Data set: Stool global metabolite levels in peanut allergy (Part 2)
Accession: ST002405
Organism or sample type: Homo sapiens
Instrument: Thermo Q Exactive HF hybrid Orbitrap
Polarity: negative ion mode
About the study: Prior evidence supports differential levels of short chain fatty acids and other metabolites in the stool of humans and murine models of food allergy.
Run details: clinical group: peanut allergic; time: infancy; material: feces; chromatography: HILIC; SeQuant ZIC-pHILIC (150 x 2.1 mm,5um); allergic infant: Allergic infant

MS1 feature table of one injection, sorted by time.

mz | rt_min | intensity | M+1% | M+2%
130.0866 | 19.77 | 1.8e5 | - | -
89.0388 | 19.77 | 5.2e4 | - | -
102.0551 | 19.79 | 4.2e4 | - | -
121.0287 | 19.84 | 1.5e5 | - | -
143.1071 | 19.86 | 1.9e5 | 5 | -
115.0755 | 19.86 | 1.4e5 | - | -
101.0598 | 19.86 | 7.3e4 | - | -
116.9277 | 19.88 | 6.2e4 | - | -
89.0384 | 19.90 | 6.4e4 | - | -
94.9919 | 19.94 | 9.0e4 | - | -
95.9791 | 19.96 | 7.3e4 | - | -
105.9350 | 19.96 | 4.5e4 | - | -
174.9854 | 19.96 | 4.4e4 | - | -
89.0381 | 19.99 | 5.6e4 | - | -
122.9667 | 20.03 | 1.9e5 | - | -
129.0551 | 20.03 | 4.3e4 | - | -
140.9649 | 20.05 | 6.8e4 | 12 | -
89.0385 | 20.07 | 6.4e4 | - | -
89.0386 | 20.16 | 6.5e4 | - | -
91.0388 | 20.18 | 6.4e4 | - | -
172.9574 | 20.20 | 1.7e5 | - | -
91.0388 | 20.28 | 5.9e4 | - | -
93.0178 | 20.28 | 5.3e4 | - | -
102.0551 | 20.28 | 4.8e4 | - | -
75.0076 | 20.28 | 4.4e4 | - | -
101.0598 | 20.30 | 6.0e4 | - | -
102.0550 | 20.30 | 5.1e4 | - | -
195.0858 | 20.33 | 8.3e4 | 3 | -
89.0384 | 20.35 | 6.6e4 | - | -
131.0818 | 20.35 | 4.8e4 | - | -
111.0191 | 20.37 | 4.9e4 | - | -
89.0080 | 20.39 | 6.8e4 | - | -
127.0756 | 20.41 | 5.6e4 | - | -
117.0185 | 20.41 | 5.0e4 | - | -
127.0757 | 20.43 | 5.2e4 | - | -
116.0708 | 20.45 | 1.6e5 | - | -
102.0550 | 20.50 | 5.2e4 | - | -
96.9763 | 20.58 | 4.3e4 | - | -
96.9590 | 20.60 | 4.6e4 | - | -
117.0185 | 20.65 | 4.5e4 | - | -
94.9918 | 20.67 | 1.1e5 | - | -
116.9276 | 20.67 | 7.2e4 | - | -
89.0085 | 20.69 | 6.7e4 | - | -
91.0388 | 20.69 | 5.8e4 | - | -
129.0550 | 20.69 | 5.2e4 | - | -
96.9764 | 20.71 | 4.3e4 | - | -
89.0385 | 20.77 | 6.8e4 | - | -
74.9927 | 20.84 | 1.1e5 | - | -
74.9897 | 20.88 | 6.2e4 | - | -
89.0381 | 20.92 | 4.9e4 | - | -
98.9658 | 20.92 | 4.3e4 | - | -
101.0598 | 20.94 | 6.4e4 | - | -
101.0234 | 20.99 | 6.8e4 | - | -
105.9350 | 20.99 | 5.1e4 | - | -
117.0185 | 21.05 | 4.5e4 | - | -
127.0757 | 21.05 | 4.5e4 | - | -
94.9919 | 21.07 | 1.2e5 | - | -
93.0178 | 21.07 | 4.1e4 | - | -
91.0388 | 21.09 | 6.0e4 | - | -
129.0550 | 21.09 | 4.6e4 | - | -
89.0081 | 21.12 | 6.8e4 | - | -
74.9927 | 21.16 | 1.1e5 | - | -
116.9277 | 21.21 | 4.7e4 | - | -
96.9591 | 21.27 | 4.1e4 | - | -
89.0085 | 21.29 | 5.6e4 | - | -
102.0551 | 21.29 | 4.4e4 | - | -
74.9927 | 21.34 | 9.9e4 | - | -
117.0184 | 21.34 | 4.2e4 | - | -
101.0234 | 21.36 | 5.9e4 | - | -
127.0757 | 21.40 | 5.2e4 | - | -
89.0389 | 21.49 | 4.5e4 | - | -
105.9350 | 21.51 | 4.9e4 | - | -
89.0384 | 21.55 | 6.9e4 | - | -
91.0388 | 21.59 | 6.0e4 | - | -
89.0387 | 21.66 | 6.4e4 | - | -
95.9791 | 21.73 | 7.3e4 | - | -
89.0086 | 21.73 | 5.4e4 | - | -
87.0077 | 21.75 | 6.5e4 | - | -
102.0551 | 21.77 | 4.5e4 | - | -
129.0550 | 21.80 | 4.8e4 | - | -
89.0388 | 21.91 | 6.2e4 | - | -
116.9277 | 21.91 | 4.7e4 | - | -
140.9649 | 21.93 | 6.5e4 | - | -
89.0086 | 21.93 | 5.5e4 | - | -
117.0185 | 21.93 | 4.8e4 | - | -
75.0076 | 21.93 | 4.6e4 | - | -
101.0234 | 21.93 | 4.5e4 | - | -
88.0394 | 22.08 | 8.2e4 | - | -
74.9927 | 22.14 | 1.3e5 | - | -
91.0389 | 22.17 | 6.8e4 | - | -
88.0394 | 22.21 | 9.1e4 | - | -
262.9074 | 22.21 | 5.7e4 | - | -
105.9350 | 22.23 | 4.9e4 | - | -
246.9296 | 22.25 | 5.1e4 | - | -
129.0550 | 22.25 | 4.7e4 | - | -
89.0085 | 22.32 | 6.7e4 | - | -
117.0184 | 22.32 | 4.4e4 | - | -
102.0550 | 22.34 | 4.1e4 | - | -
89.0385 | 22.36 | 7.2e4 | - | -
235.9041 | 22.36 | 4.1e4 | - | -
121.0286 | 22.42 | 1.5e5 | - | -
93.0178 | 22.53 | 4.6e4 | - | -
101.0598 | 22.58 | 6.7e4 | - | -
127.0757 | 22.58 | 4.4e4 | - | -
247.9117 | 22.58 | 4.2e4 | - | -
117.0185 | 22.75 | 4.6e4 | - | -
89.0078 | 22.79 | 4.7e4 | - | -
116.0708 | 22.83 | 1.5e5 | - | -
105.9350 | 22.83 | 4.9e4 | - | -
89.0083 | 22.86 | 7.3e4 | - | -
89.0383 | 22.86 | 4.1e4 | - | -
222.9145 | 22.88 | 1.4e5 | - | -
121.0287 | 22.90 | 1.5e5 | - | -
101.0234 | 22.90 | 6.3e4 | - | -
102.0550 | 22.94 | 4.3e4 | - | -
93.0178 | 22.94 | 4.2e4 | - | -
88.0394 | 22.99 | 8.9e4 | - | -
117.0184 | 23.01 | 4.2e4 | - | -
92.0333 | 23.08 | 4.1e4 | - | -
91.0389 | 23.12 | 6.7e4 | - | -
89.0085 | 23.12 | 5.8e4 | - | -
92.0206 | 23.16 | 8.1e4 | - | -
89.0386 | 23.16 | 7.4e4 | - | -
90.0267 | 23.19 | 1.3e5 | - | -
101.0234 | 23.19 | 6.3e4 | - | -
102.0551 | 23.19 | 4.4e4 | - | -
165.0401 | 23.25 | 4.7e4 | - | -
128.0345 | 23.25 | 4.1e4 | - | -
140.9649 | 23.29 | 5.7e4 | - | -
89.0383 | 23.36 | 7.4e4 | - | -
89.0080 | 23.42 | 7.2e4 | - | -
140.9648 | 23.42 | 5.0e4 | - | -
105.9350 | 23.42 | 4.5e4 | - | -
93.0003 | 23.44 | 7.5e4 | - | -
87.0077 | 23.44 | 6.2e4 | - | -
129.0550 | 23.44 | 4.9e4 | - | -
180.9575 | 23.47 | 5.9e4 | - | -
101.0234 | 23.49 | 6.9e4 | - | -
89.0083 | 23.51 | 7.2e4 | - | -
88.0394 | 23.53 | 9.4e4 | - | -
166.0537 | 23.53 | 9.2e4 | 7 | -
101.0598 | 23.53 | 7.2e4 | - | -
105.9351 | 23.62 | 4.9e4 | - | -
102.0551 | 23.62 | 4.4e4 | - | -
93.0178 | 23.62 | 4.3e4 | - | -
127.0757 | 23.64 | 4.1e4 | - | -
140.9650 | 23.66 | 5.2e4 | 16 | -
74.9927 | 23.72 | 1.1e5 | - | -
89.0382 | 23.75 | 6.6e4 | - | -
129.0549 | 23.77 | 4.7e4 | - | -
102.0550 | 23.79 | 4.2e4 | - | -
116.0708 | 23.85 | 1.4e5 | 5 | -
89.0384 | 23.90 | 7.3e4 | - | -
134.9604 | 23.94 | 9.0e4 | - | -
91.0389 | 23.96 | 6.5e4 | - | -
89.0086 | 23.98 | 5.8e4 | - | -
117.0185 | 24.03 | 4.5e4 | - | -
74.9927 | 24.05 | 1.2e5 | 7 | -
111.0192 | 24.09 | 4.2e4 | - | -
127.0757 | 24.13 | 4.4e4 | - | -
129.0551 | 24.13 | 4.2e4 | - | -
255.9005 | 24.16 | 4.1e4 | - | -
101.0598 | 24.20 | 6.6e4 | - | -
288.8866 | 24.20 | 6.0e4 | - | -
89.0383 | 24.22 | 7.3e4 | - | -
140.9649 | 24.22 | 5.6e4 | 14 | -
143.1071 | 24.24 | 1.5e5 | - | -
101.0234 | 24.24 | 5.1e4 | - | -
101.0234 | 24.36 | 5.3e4 | - | -
156.9425 | 24.42 | 2.2e5 | - | -
165.0401 | 24.42 | 4.1e4 | - | -
88.0394 | 24.49 | 9.9e4 | - | -
165.0552 | 24.49 | 4.6e4 | - | -
93.0179 | 24.51 | 4.2e4 | - | -
101.0598 | 24.59 | 6.3e4 | - | -
89.0385 | 24.61 | 7.7e4 | - | -
127.0758 | 24.64 | 4.3e4 | - | -
105.9351 | 24.64 | 4.2e4 | - | -
166.0537 | 24.66 | 9.6e4 | - | -
91.0388 | 24.68 | 6.2e4 | - | -
117.0185 | 24.77 | 4.5e4 | - | -
140.9649 | 24.81 | 4.7e4 | - | -
328.8790 | 24.85 | 7.1e4 | - | -
105.9349 | 24.89 | 4.8e4 | - | -
121.0287 | 24.94 | 1.6e5 | 7 | -
115.0755 | 24.94 | 1.1e5 | 7 | -
89.0086 | 24.94 | 6.2e4 | - | -
101.0234 | 24.98 | 5.3e4 | - | -
89.0382 | 25.02 | 8.2e4 | - | -
394.8507 | 25.07 | 6.1e4 | - | -
89.0081 | 25.09 | 7.9e4 | - | -
105.9350 | 25.11 | 4.1e4 | - | -
87.0077 | 25.13 | 6.3e4 | - | -
93.0178 | 25.13 | 4.4e4 | - | -
127.0757 | 25.26 | 4.2e4 | - | -
101.0598 | 25.30 | 5.8e4 | - | -
143.1071 | 25.32 | 1.9e5 | - | -
171.1385 | 25.32 | 6.5e4 | - | -
75.0076 | 25.32 | 4.6e4 | - | -
89.0386 | 25.34 | 7.8e4 | - | -
